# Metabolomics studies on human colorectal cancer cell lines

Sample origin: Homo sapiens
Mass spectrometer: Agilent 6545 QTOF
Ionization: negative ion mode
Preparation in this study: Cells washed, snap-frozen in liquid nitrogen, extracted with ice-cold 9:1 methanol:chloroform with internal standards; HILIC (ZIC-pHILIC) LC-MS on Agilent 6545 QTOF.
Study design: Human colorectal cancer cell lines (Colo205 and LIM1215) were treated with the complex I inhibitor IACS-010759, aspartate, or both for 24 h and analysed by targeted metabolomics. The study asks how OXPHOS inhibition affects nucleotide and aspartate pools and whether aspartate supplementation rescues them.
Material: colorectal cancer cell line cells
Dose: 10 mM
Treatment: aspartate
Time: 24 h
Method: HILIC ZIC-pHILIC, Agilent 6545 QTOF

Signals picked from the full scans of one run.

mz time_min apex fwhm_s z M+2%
340.203 7.15 2.4e3 25 - -
242.176 7.15 2.3e3 7 - -
114.949 7.15 2.0e3 5 - -
389.100 7.15 1.9e3 14 - -
498.978 7.16 4.9e3 27 - -
196.045 7.16 4.8e3 5 - -
94.005 7.16 3.7e3 32 - -
164.003 7.16 2.6e3 20 - -
116.934 7.16 2.3e3 11 - -
388.990 7.17 5.5e3 9 - -
375.031 7.17 5.3e3 5 - -
260.129 7.17 4.8e3 5 - -
240.160 7.17 2.5e3 11 - -
599.319 7.17 2.2e3 7 - -
147.058 7.17 2.0e3 4 - -
115.076 7.18 8.4e3 4 - -
147.042 7.18 3.5e3 5 - -
66.020 7.18 3.3e3 41 - -
241.143 7.18 3.3e3 3 - -
259.115 7.18 3.1e3 4 - -
154.087 7.18 2.0e3 9 - -
143.021 7.20 9.4e3 3 - -
156.005 7.20 8.7e3 3 - -
239.157 7.20 7.3e3 50 - -
66.010 7.20 7.1e3 42 - -
240.100 7.20 5.8e3 3 - -
173.082 7.20 5.5e3 3 - -
143.036 7.20 5.3e3 3 - -
101.060 7.20 5.2e3 3 - -
359.170 7.20 4.7e3 3 - -
211.115 7.20 4.6e3 5 - -
187.061 7.20 4.6e3 5 - -
156.021 7.20 4.5e3 3 - -
214.144 7.20 4.5e3 3 - -
188.093 7.20 4.4e3 3 - -
115.090 7.20 4.3e3 4 - -
943.531 7.20 4.2e3 3 1 -
290.990 7.20 4.2e3 3 - -
127.076 7.20 3.9e3 3 - -
233.104 7.20 3.8e3 3 - -
